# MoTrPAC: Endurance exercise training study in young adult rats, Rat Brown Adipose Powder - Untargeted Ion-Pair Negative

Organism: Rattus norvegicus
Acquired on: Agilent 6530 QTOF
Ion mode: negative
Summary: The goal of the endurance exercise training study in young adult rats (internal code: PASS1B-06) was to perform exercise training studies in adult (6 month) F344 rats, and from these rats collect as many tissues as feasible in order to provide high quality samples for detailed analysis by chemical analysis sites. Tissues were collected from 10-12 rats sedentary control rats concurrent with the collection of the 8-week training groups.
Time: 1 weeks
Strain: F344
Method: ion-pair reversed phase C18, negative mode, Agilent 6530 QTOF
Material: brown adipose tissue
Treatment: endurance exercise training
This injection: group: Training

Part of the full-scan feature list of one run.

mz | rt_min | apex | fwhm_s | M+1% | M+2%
401.987 | 1.68 | 4.1e3 | 16 | - | -
477.973 | 1.68 | 2.7e3 | 10 | - | -
422.965 | 1.68 | 2.6e3 | 9 | - | -
367.101 | 1.70 | 2.8e3 | 11 | - | -
286.982 | 1.70 | 2.5e3 | 10 | - | -
308.966 | 1.71 | 2.5e3 | 10 | - | -
243.063 | 1.73 | 6.0e3 | 8 | - | -
390.970 | 1.73 | 2.2e3 | 9 | - | -
193.023 | 1.75 | 2.9e3 | 9 | - | -
269.010 | 1.75 | 2.6e3 | 10 | - | -
245.031 | 1.75 | 2.5e3 | 8 | - | -
311.046 | 1.76 | 5.8e3 | 10 | - | -
282.054 | 1.76 | 5.5e3 | 5 | - | -
211.002 | 1.78 | 4.7e3 | 8 | - | -
145.062 | 1.78 | 2.5e3 | 8 | - | -
324.006 | 1.80 | 7.6e3 | 9 | - | -
326.002 | 1.80 | 4.6e3 | 14 | - | -
483.989 | 1.80 | 3.3e3 | 28 | - | -
476.058 | 1.80 | 3.2e3 | 9 | - | -
410.026 | 1.80 | 2.8e3 | 10 | - | -
409.015 | 1.80 | 2.6e3 | 11 | - | -
404.009 | 1.80 | 2.5e3 | 11 | - | -
503.983 | 1.80 | 2.3e3 | 10 | - | -
477.066 | 1.81 | 8.6e3 | 8 | 23 | 20
328.107 | 1.81 | 8.1e3 | 8 | 22 | -
295.041 | 1.81 | 6.2e3 | 10 | - | -
559.069 | 1.81 | 5.8e3 | 8 | - | -
413.035 | 1.81 | 5.4e3 | 8 | 27 | 57
401.080 | 1.81 | 4.5e3 | 7 | - | -
263.985 | 1.81 | 4.4e3 | 10 | - | -
484.091 | 1.81 | 4.3e3 | 6 | - | -
577.041 | 1.81 | 4.3e3 | 8 | 36 | 66
566.094 | 1.81 | 3.5e3 | 6 | - | -
571.021 | 1.81 | 3.4e3 | 7 | - | -
497.037 | 1.81 | 3.1e3 | 8 | - | -
469.031 | 1.81 | 3.0e3 | 27 | - | -
553.048 | 1.81 | 2.7e3 | 9 | - | -
393.048 | 1.81 | 2.7e3 | 12 | - | -
641.071 | 1.81 | 2.6e3 | 7 | - | -
653.024 | 1.81 | 2.4e3 | 9 | - | -
574.026 | 1.81 | 2.3e3 | 7 | - | -
558.063 | 1.81 | 2.3e3 | 7 | - | -
395.063 | 1.83 | 9.5e3 | 8 | 16 | 20
406.009 | 1.83 | 7.8e3 | 9 | 24 | 49
488.012 | 1.83 | 6.9e3 | 10 | 33 | 54
495.038 | 1.83 | 5.7e3 | 7 | - | -
394.053 | 1.83 | 5.6e3 | 8 | - | -
464.021 | 1.83 | 5.5e3 | 11 | - | -
312.050 | 1.83 | 5.2e3 | 9 | - | -
233.022 | 1.83 | 4.7e3 | 8 | - | -
483.082 | 1.83 | 3.5e3 | 7 | - | -
93.046 | 1.83 | 3.2e3 | 9 | - | -
546.024 | 1.83 | 3.2e3 | 13 | - | -
659.045 | 1.83 | 3.0e3 | 7 | - | -
517.968 | 1.83 | 2.6e3 | 5 | - | -
301.096 | 1.83 | 2.6e3 | 8 | - | -
153.061 | 1.83 | 2.4e3 | 7 | - | -
648.098 | 1.83 | 2.4e3 | 6 | - | -
493.037 | 1.83 | 2.3e3 | 6 | - | -
287.963 | 1.83 | 2.3e3 | 8 | - | -
470.039 | 1.85 | 8.9e3 | 10 | 21 | -
481.993 | 1.85 | 4.8e3 | 14 | - | -
570.014 | 1.85 | 3.6e3 | 13 | - | -
565.993 | 1.85 | 3.1e3 | 15 | - | -
486.011 | 1.85 | 2.6e3 | 7 | - | -
286.105 | 1.86 | 4.3e3 | 11 | - | -
563.997 | 1.86 | 4.2e3 | 11 | - | -
552.042 | 1.86 | 3.9e3 | 11 | - | -
628.024 | 1.86 | 2.6e3 | 11 | - | -
512.029 | 1.86 | 2.4e3 | 11 | - | -
206.010 | 1.88 | 4.4e3 | 24 | - | -
646.001 | 1.88 | 3.6e3 | 14 | 45 | 56
143.992 | 1.90 | 5.6e3 | 19 | - | -
61.989 | 1.90 | 3.5e3 | 26 | - | -
340.995 | 1.90 | 3.3e3 | 17 | - | -
236.972 | 1.91 | 9.3e3 | 33 | - | -
422.998 | 1.91 | 4.2e3 | 17 | - | -
598.958 | 1.91 | 3.3e3 | 17 | - | -
560.988 | 1.91 | 2.3e3 | 20 | - | -
210.923 | 1.91 | 2.2e3 | 22 | - | -
1038.933 | 1.91 | 2.2e3 | 44 | - | -
496.961 | 1.93 | 3.1e3 | 10 | - | -
494.942 | 1.93 | 2.5e3 | 11 | - | -
446.002 | 1.93 | 2.2e3 | 17 | - | -
434.951 | 1.94 | 5.0e3 | 18 | 23 | -
363.999 | 1.94 | 2.5e3 | 19 | - | -
518.952 | 1.94 | 2.5e3 | 16 | - | -
368.923 | 1.94 | 2.2e3 | 23 | - | -
316.979 | 1.96 | 8.7e3 | 23 | - | -
478.989 | 1.96 | 4.2e3 | 13 | - | -
616.927 | 1.96 | 2.5e3 | 15 | - | -
514.954 | 1.96 | 2.2e3 | 9 | - | -
482.984 | 1.98 | 5.5e3 | 17 | - | -
516.955 | 1.98 | 4.7e3 | 17 | - | -
532.927 | 1.98 | 3.7e3 | 15 | - | -
654.948 | 1.98 | 2.5e3 | 17 | - | -
632.956 | 1.98 | 2.4e3 | 11 | - | -
300.009 | 1.98 | 2.3e3 | 25 | - | -
374.925 | 1.98 | 2.3e3 | 19 | - | -
554.878 | 1.98 | 2.2e3 | 13 | - | -
416.976 | 1.99 | 5.1e3 | 16 | - | -
505.000 | 1.99 | 3.6e3 | 18 | - | -
374.930 | 1.99 | 3.1e3 | 8 | - | -
436.947 | 1.99 | 2.6e3 | 18 | - | -
796.955 | 1.99 | 2.4e3 | 17 | - | -
750.911 | 1.99 | 2.3e3 | 12 | - | -
734.925 | 1.99 | 2.2e3 | 13 | - | -
545.016 | 2.01 | 6.1e3 | 17 | - | -
558.968 | 2.01 | 5.3e3 | 17 | 42 | -
580.982 | 2.01 | 4.3e3 | 15 | - | -
720.975 | 2.01 | 3.8e3 | 16 | - | -
296.900 | 2.01 | 3.5e3 | 15 | - | -
146.966 | 2.01 | 3.2e3 | 24 | - | -
658.945 | 2.01 | 3.0e3 | 17 | - | -
281.997 | 2.01 | 2.9e3 | 21 | - | -
550.892 | 2.01 | 2.8e3 | 14 | - | -
382.013 | 2.01 | 2.8e3 | 19 | - | -
596.957 | 2.01 | 2.8e3 | 12 | - | -
401.982 | 2.01 | 2.7e3 | 13 | - | -
410.943 | 2.01 | 2.6e3 | 30 | - | -
550.954 | 2.01 | 2.5e3 | 20 | - | -
536.917 | 2.01 | 2.5e3 | 13 | - | -
452.917 | 2.01 | 2.5e3 | 10 | - | -
552.889 | 2.01 | 2.4e3 | 16 | - | -
440.968 | 2.01 | 2.2e3 | 20 | - | -
392.966 | 2.03 | 8.7e3 | 19 | 23 | -
400.979 | 2.03 | 6.0e3 | 20 | - | -
574.952 | 2.03 | 5.2e3 | 18 | - | -
305.024 | 2.03 | 5.1e3 | 18 | - | -
334.974 | 2.03 | 3.8e3 | 13 | - | -
656.951 | 2.03 | 3.5e3 | 17 | - | -
450.924 | 2.03 | 3.4e3 | 15 | - | -
223.020 | 2.03 | 3.2e3 | 21 | - | -
714.958 | 2.03 | 3.2e3 | 17 | 46 | 60
732.933 | 2.03 | 2.7e3 | 16 | - | -
403.009 | 2.03 | 2.5e3 | 10 | - | -
399.984 | 2.03 | 2.4e3 | 17 | - | -
368.919 | 2.03 | 2.4e3 | 8 | - | -
650.939 | 2.03 | 2.3e3 | 14 | - | -
456.996 | 2.04 | 9.4e3 | 17 | 20 | -
539.000 | 2.04 | 8.8e3 | 15 | - | -
397.004 | 2.04 | 8.4e3 | 8 | - | -
498.981 | 2.04 | 6.1e3 | 16 | - | -
621.001 | 2.04 | 5.6e3 | 15 | - | -
576.944 | 2.04 | 3.8e3 | 17 | 52 | -
592.938 | 2.04 | 3.4e3 | 16 | 46 | 69
293.050 | 2.04 | 3.0e3 | 8 | - | -
560.996 | 2.04 | 3.0e3 | 9 | - | -
590.940 | 2.04 | 2.9e3 | 10 | - | -
564.988 | 2.04 | 2.7e3 | 22 | - | -
352.947 | 2.04 | 2.6e3 | 20 | - | -
672.936 | 2.04 | 2.6e3 | 10 | - | -
578.960 | 2.04 | 2.5e3 | 19 | - | -
674.937 | 2.04 | 2.5e3 | 16 | - | -
403.021 | 2.04 | 2.3e3 | 10 | - | -
477.976 | 2.04 | 2.3e3 | 13 | - | -
480.985 | 2.06 | 1.1e4 | 18 | - | -
556.971 | 2.06 | 9.2e3 | 18 | 32 | -
375.019 | 2.06 | 7.4e3 | 7 | - | -
250.972 | 2.06 | 6.9e3 | 12 | - | -
414.975 | 2.06 | 5.0e3 | 8 | 27 | -
562.988 | 2.06 | 4.9e3 | 17 | - | -
387.028 | 2.06 | 4.6e3 | 25 | - | -
496.970 | 2.06 | 3.9e3 | 10 | - | -
315.002 | 2.06 | 3.7e3 | 11 | - | -
218.007 | 2.06 | 3.4e3 | 19 | - | -
703.003 | 2.06 | 2.6e3 | 15 | - | -
554.985 | 2.06 | 2.3e3 | 9 | - | -
142.021 | 2.06 | 2.2e3 | 16 | - | -
638.973 | 2.08 | 6.6e3 | 17 | 34 | 49
332.975 | 2.08 | 4.8e3 | 12 | - | -
510.935 | 2.08 | 4.8e3 | 16 | 31 | -
492.952 | 2.08 | 4.1e3 | 16 | - | -
490.963 | 2.08 | 4.0e3 | 10 | - | -
321.019 | 2.08 | 4.0e3 | 11 | - | -
318.977 | 2.08 | 3.7e3 | 19 | - | -
293.021 | 2.08 | 3.7e3 | 11 | - | -
394.963 | 2.08 | 3.6e3 | 19 | - | -
572.958 | 2.08 | 3.5e3 | 11 | - | -
232.870 | 2.08 | 3.1e3 | 17 | - | -
534.924 | 2.08 | 3.0e3 | 14 | - | -
614.928 | 2.08 | 2.9e3 | 16 | - | -
252.968 | 2.08 | 2.9e3 | 13 | - | -
412.936 | 2.08 | 2.8e3 | 22 | - | -
232.999 | 2.08 | 2.7e3 | 10 | - | -
528.907 | 2.08 | 2.6e3 | 12 | - | -
217.854 | 2.08 | 2.6e3 | 21 | - | -
378.906 | 2.08 | 2.5e3 | 17 | - | -
514.948 | 2.08 | 2.5e3 | 5 | - | -
614.982 | 2.08 | 2.3e3 | 11 | - | -
220.008 | 2.08 | 2.2e3 | 11 | - | -
627.018 | 2.09 | 3.0e3 | 17 | - | -
396.876 | 2.09 | 2.2e3 | 17 | - | -
420.060 | 2.13 | 6.3e3 | 8 | - | -
442.042 | 2.13 | 3.7e3 | 5 | - | -
360.038 | 2.13 | 3.5e3 | 5 | - | -
438.033 | 2.13 | 2.9e3 | 9 | - | -
524.046 | 2.13 | 2.3e3 | 11 | - | -
338.056 | 2.14 | 9.7e3 | 13 | - | -
356.030 | 2.14 | 4.8e3 | 12 | - | -
